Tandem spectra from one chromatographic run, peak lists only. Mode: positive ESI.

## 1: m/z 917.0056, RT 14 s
Strong	204.0869
Medium	96.0443 126.0544 138.0539 167.0375 168.0665 186.0768 274.0904 292.1030 366.1385
Weak	97.0253 110.0019 121.0277 133.0593 145.0505 163.0618 164.0636 167.0049 205.0896 206.0954 214.0700 220.0938 222.0946 232.0809 235.2044 290.0558 310.0950 334.1332 336.1395 387.1520 512.1933 528.1899 529.1906 550.1727 657.2395 852.2877

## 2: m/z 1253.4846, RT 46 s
Strong	204.0854 274.0923 292.1023
Medium	168.0654 186.0750 189.0847 205.0907 306.1645 366.1403 495.1804 509.2453 657.2339 800.3394 948.3298
Weak	126.0529 138.0541 144.0658 161.0914 167.0341 256.0798 275.0925 288.1559 293.1069 307.1670 348.1055 367.1412 441.1479 454.1576 459.1556 496.1878 658.2397 801.3422 949.3284 962.3933 963.3871 1253.4850

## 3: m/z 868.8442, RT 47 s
Strong	274.0912
Medium	138.0558 167.0338 186.0747 197.0443 204.0869 217.1181 256.0773 268.1301 292.0998 348.1015 555.2399 573.2495 574.2539 603.2878 789.3601 790.3665
Weak	121.0306 126.0553 168.0647 172.0696 179.0348 201.1236 205.0915 214.0683 232.0824 238.0733 275.0912 318.1619 366.1367 367.1583 370.1817 495.1836 538.2145 604.3039 622.0286

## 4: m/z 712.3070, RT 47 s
Strong	274.0907 476.2814 679.3617 680.3597
Medium	121.0284 167.0332 179.0327 186.0788 196.0620 197.0438 204.0868 256.0815 275.0948 292.1028 477.2888
Weak	138.0526 150.0530 151.0389 166.0491 168.0404 178.0466 185.0420 201.1225 205.0913 209.0993 215.0536 217.0803 232.0800 257.0714 259.1391 272.1635 293.1016 324.1425 348.1032 459.2517 478.2507

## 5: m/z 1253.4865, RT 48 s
Strong	204.0863
Medium	126.0527 138.0521 186.0761 274.0933 292.1013 306.1650 495.1830 509.2486 657.2386
Weak	139.0580 144.0622 168.0656 169.0533 172.0581 187.0778 189.0858 197.0408 205.0900 215.0500 275.0931 293.1155 307.1642 348.0949 366.1363 459.1489 512.1904 529.2000 659.2400 798.3286 800.3457 801.3426 948.3362 962.3983 963.3865 1253.4847

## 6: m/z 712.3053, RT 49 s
Strong	274.0909 476.2823 679.3631
Medium	167.0334 186.0750 197.0445 256.0804 275.0928 292.1028 680.3655
Weak	121.0281 126.0539 138.0551 151.0373 166.0503 168.0364 168.0656 172.0640 175.1144 179.0341 182.0442 198.0485 204.0853 208.0632 214.0708 215.0546 226.0722 232.0805 238.0694 259.1397 364.1052 366.1349 459.2597 477.2835 478.2483 681.3657

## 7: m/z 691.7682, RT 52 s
Strong	274.0912
Medium	126.0541 138.0542 144.0665 167.0327 179.0338 186.0759 197.0443 201.1242 204.0876 219.1322 256.0799 292.1018 435.2099
Weak	120.0444 121.0286 122.0579 146.0448 155.0312 168.0624 172.0595 184.0615 196.0569 205.0855 214.0714 215.0540 215.1348 232.0818 270.1412 275.0974 293.0998 300.1175 318.1250 366.1345 399.1860 417.1971

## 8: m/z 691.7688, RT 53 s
Strong	274.0922
Medium	167.0333 186.0759 197.0430 204.0883 219.1330 292.1020 435.2076
Weak	103.0415 121.0280 126.0550 138.0538 144.0661 154.0473 168.0393 168.0641 173.1299 179.0327 182.0413 184.0608 189.0908 196.0613 199.0732 201.1216 214.0704 215.0538 217.1175 232.0798 238.0675 256.0807 275.0925 366.1414 399.1920 417.1935 436.2105 495.1871

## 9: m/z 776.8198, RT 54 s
Strong	167.0328 274.0911
Medium	138.0533 179.0329 186.0759 196.0605 197.0431 204.0857 214.0691 256.0767 292.1009 399.1855 417.1985 516.2649 605.3108 606.3183
Weak	121.0281 126.0532 151.0381 168.0654 182.0433 189.1259 201.1229 229.1183 238.0679 270.1440 275.0931 366.1420 377.1966 387.2199 389.2000 488.2687 495.1796 498.2552 569.2975 607.3252

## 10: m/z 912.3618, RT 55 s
Strong	274.0916
Medium	167.0329 197.0438 292.1018 660.2816 876.3924
Weak	121.0286 126.0541 138.0542 168.0665 179.0320 186.0749 196.0610 199.1074 204.0855 205.0900 214.0722 215.0541 217.1178 232.0775 256.0826 268.1309 275.0933 276.0986 293.1068 318.1643 366.1400 369.1761 387.1945 495.1818 603.2988 642.2730 643.2714 661.2903 877.3969 878.4014

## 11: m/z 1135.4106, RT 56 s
Strong	204.0860 274.0907 292.1019 366.1373
Medium	138.0539 168.0644 186.0755 275.0950 657.2306
Weak	126.0546 139.0572 144.0686 167.0334 169.0686 172.0677 179.0349 182.0443 197.0432 205.0900 215.0542 256.0806 276.0986 293.1038 367.1425 528.1927 529.1962 650.2404 658.2393 668.2479 690.2383 691.2469 755.2889 857.3085 874.3342 876.3804 1077.4089

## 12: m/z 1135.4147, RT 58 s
Strong	168.0662 204.0867 274.0920 292.1015 366.1374
Medium	138.0541 186.0744 197.0440 275.0960 657.2310 874.3608
Weak	121.0278 139.0629 166.0524 167.0329 169.0640 172.0640 184.0605 187.0812 214.0706 227.1104 256.0795 276.0970 293.0982 367.1423 369.1566 424.1809 436.1388 528.1893 537.1987 659.2480 755.2516 856.3367 857.3076 876.3774 1077.4291

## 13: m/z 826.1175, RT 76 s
Strong	622.0291
Medium	188.0684 205.0985
Weak	118.0622 130.0697 146.0598 189.0735 204.0798 623.0310

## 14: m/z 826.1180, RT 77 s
Strong	622.0295
Medium	188.0707
Weak	144.0677 144.0845 146.0619 189.0711 205.0975 477.9751 621.9361 623.0302 624.0247

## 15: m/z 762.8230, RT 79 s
Strong	274.0910
Medium	121.0283 126.0552 167.0341 196.0597 197.0443 204.0849 215.0502 229.1149 252.1157 256.0785 275.0947 292.1004 495.1848 577.3231
Weak	143.8360 154.0491 168.0690 186.0740 189.1192 201.1031 214.0724 233.0805 290.1457 298.0118 316.1179 316.1562 317.0240 334.1128 353.1751 366.1380 371.1963 460.2366 577.2795 578.3248 622.0239

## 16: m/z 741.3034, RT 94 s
Strong	274.0917
Medium	167.0339 179.0331 189.0851 197.0437 204.0872 292.1017 306.1634 534.2754
Weak	100.0746 121.0271 126.0538 138.0544 144.1003 151.0375 161.0941 182.0461 186.0748 196.0584 201.1239 214.0687 215.0544 219.1333 229.1166 232.0823 256.0806 275.0930 288.1541 316.1493 366.1360 399.1833 417.1980 495.1801 498.2542 516.2681 535.2790

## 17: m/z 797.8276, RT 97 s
Strong	274.0916
Medium	167.0332 179.0341 186.0763 197.0426 204.0855 229.1172 292.1031 316.1022 334.1109 399.1879 498.2580 516.2639 605.3137
Weak	121.0265 126.0553 138.0541 151.0388 166.0503 168.0648 178.0481 180.0391 182.0417 189.1204 196.0579 215.0572 256.0811 270.1428 275.0972 298.0938 324.1352 381.1732 417.1947 488.2722 517.2684 606.3163

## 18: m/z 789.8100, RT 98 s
Strong	167.0340 274.0916 344.1801
Medium	121.0280 138.0550 179.0336 186.0733 197.0444 204.0851 214.0718 215.0526 227.1040 232.0791 292.1023 345.1852 431.2161 631.2924 632.2938
Weak	126.0536 144.0635 151.0381 172.0594 185.0890 229.1171 247.1210 256.0816 275.0948 276.0937 288.1152 314.1314 324.1471 495.1800 496.1964 514.2182 613.2805 614.2765

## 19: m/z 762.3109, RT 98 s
Strong	274.0909
Medium	144.0662 167.0349 168.0685 172.0592 178.0500 179.0339 186.0764 189.0868 196.0597 197.0438 204.0867 215.0529 229.1183 232.0782 292.1043 306.1643 316.1016 334.1112 534.2789 535.2814
Weak	121.0289 126.0522 161.0901 182.0439 184.0603 219.1327 239.0559 256.0824 270.1416 317.1026 366.1333 417.2000 498.2542 516.2640 537.1961

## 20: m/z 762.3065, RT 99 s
Strong	274.0909 316.1028
Medium	121.0280 126.0531 151.0391 167.0339 179.0344 182.0425 186.0775 189.0874 196.0602 197.0436 204.0859 215.0558 229.1181 292.1006 306.1653 399.1860 534.2740 535.2822 537.1944
Weak	138.0526 168.0660 178.0477 201.1237 238.0721 256.0840 275.0969 298.1401 316.1459 317.1049 324.1375 334.1120 366.1378 417.1922 498.2484

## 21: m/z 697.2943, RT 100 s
Strong	274.0916
Medium	121.0284 126.0544 167.0330 186.0750 197.0439 204.0862 247.1120 292.1013 316.1314
Weak	104.0514 116.0699 138.0543 144.0646 151.0378 172.0578 179.0329 184.0608 185.0927 196.0593 203.1032 214.0704 215.0546 219.1338 228.1323 232.0800 256.0810 275.0960 329.1807 334.1413 366.1414 428.2493 446.2590 449.2043 450.2063 495.1761

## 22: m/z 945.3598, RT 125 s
Strong	160.0426
Medium	350.1156 462.2650 480.2745 498.2885
Weak	114.0361 161.0460 162.0375 191.0819 337.2529 351.1185 352.1135 463.2689 464.2689 478.2579 481.2738

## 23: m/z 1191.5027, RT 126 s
Strong	462.2668 480.2766 498.2874
Medium	463.2692 481.2797 499.2894 516.2980
Weak	337.2516 464.2681 482.2779 500.2890 517.3007 1013.5800 1014.5831 1015.5852 1031.5861 1032.5911 1111.5454 1112.5443

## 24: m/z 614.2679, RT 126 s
Strong	462.2664
Medium	337.2519 463.2686 480.2769
Weak	126.0214 208.0636 209.1317 213.1629 227.1429 319.2412 338.2541 464.2684 481.2782

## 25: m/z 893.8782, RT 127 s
Strong	462.2661
Medium	337.2519 463.2696 480.2776 481.2804 498.2874
Weak	319.2408 338.2558 464.2683 482.2762 499.2921

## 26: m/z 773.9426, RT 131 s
Strong	126.0209 462.2650 480.2764
Medium	337.2507 355.2612 463.2703 478.2606 481.2797
Weak	159.1175 161.1285 175.1478 199.1444 208.0621 215.1781 288.1261 319.2409 320.2423 335.2383 338.2544 353.2473 356.2615 450.2676 460.2520 464.2667 479.2650 482.2787 496.2711 497.2725 498.2854 499.2852

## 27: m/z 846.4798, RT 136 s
Strong	462.2661
Medium	337.2505 463.2683 480.2760
Weak	227.1386 267.1719 319.2388 331.1873 333.1412 338.2549 464.2713 481.2775 498.2857

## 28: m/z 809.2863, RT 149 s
Strong	299.1381 809.2849
Medium	300.1405
Weak	205.0960 255.1135 286.1290 301.1164 317.1119 327.1342 409.1405 411.1526 429.1655 475.1679 585.1650 587.1882 603.1829

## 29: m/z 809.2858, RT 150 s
Strong	299.1375 809.2845
Medium	300.1432
Weak	190.0882 205.0988 231.1115 255.1124 271.1078 285.1216 287.1400 298.1215 301.1187 302.1165 317.1154 327.1320 383.1599 409.1425 411.1563 412.1587 429.1694 475.1709 515.2269 585.1719 586.1813 587.1854 603.1785 604.1843 605.1908 633.2628

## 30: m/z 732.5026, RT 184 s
Strong	318.2995
Medium	282.2787 300.2893 319.3030
Weak	184.0732

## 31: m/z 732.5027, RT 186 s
Strong	318.2997
Medium	184.0732 282.2777 300.2886 319.3023
Weak	185.0752

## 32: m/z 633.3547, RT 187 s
Strong	633.3563
Medium	85.0290 119.0829 130.0883 135.1109 144.1003 164.0368 165.0926 184.0731 185.0954 199.0235 305.2120 318.2932 457.3082 457.3701
Weak	44.9212 84.0740 131.0835 143.0829 145.1023 148.0990 157.0989 161.1390 183.0610 210.1402 229.1216 239.1451 240.0472 243.1405 277.2156 282.2763 311.2778 345.0907 372.0781 396.3568 411.2516

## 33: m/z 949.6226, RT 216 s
Strong	496.3393
Medium	104.1059 184.0726 497.3402
Weak	459.2490 478.3277 498.3435 518.3193 519.3260

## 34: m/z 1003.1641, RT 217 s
Strong	496.3388 518.3198
Medium	104.1063 184.0727 459.2473 497.3424 519.3256
Weak	185.0753 460.2520 478.3282 498.3429 508.3384 510.3546 599.4333 991.6703 992.6734

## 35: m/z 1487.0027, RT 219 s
Strong	496.3395
Medium	497.3418 991.6705 992.6732
Weak	104.1072 184.0723 478.3308 498.3476 993.6785

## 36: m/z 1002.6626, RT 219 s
Strong	496.3381 518.3210
Medium	104.1062 184.0732 459.2477 497.3401 519.3251 991.6662
Weak	460.2515 478.3289 498.3467 508.3362 510.3557 520.3257 992.6730

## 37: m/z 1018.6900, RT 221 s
Strong	184.0735 496.3392
Medium	104.1059 497.3419 522.3544 523.3570
Weak	185.0770 478.3267 518.3216 519.3239 1018.6866

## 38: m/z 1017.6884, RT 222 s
Strong	184.0736 496.3401
Medium	104.1063 497.3424 518.3214 522.3558
Weak	185.0760 459.2483 460.2532 478.3303 504.3445 519.3234 523.3599 1014.6580 1017.6880

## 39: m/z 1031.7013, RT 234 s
Strong	184.0733 510.3542 522.3549
Medium	104.1056 511.3582 523.3600 544.3337 1031.6986
Weak	185.0780 485.2627 492.3479 504.3372 505.3562 508.3767 510.2894 524.3513 532.3391 533.3381 545.3398

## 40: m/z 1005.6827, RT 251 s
Strong	524.3696
Medium	104.1062 184.0725 525.3726
Weak	341.3008 482.3219 506.3545 526.3771 547.3547

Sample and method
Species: Mus musculus
Acquired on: impact
Genotype: ApoE knockout
Material: feces
Study: ApoE-Knockout Mice Hypoxia Antibiotics
Repository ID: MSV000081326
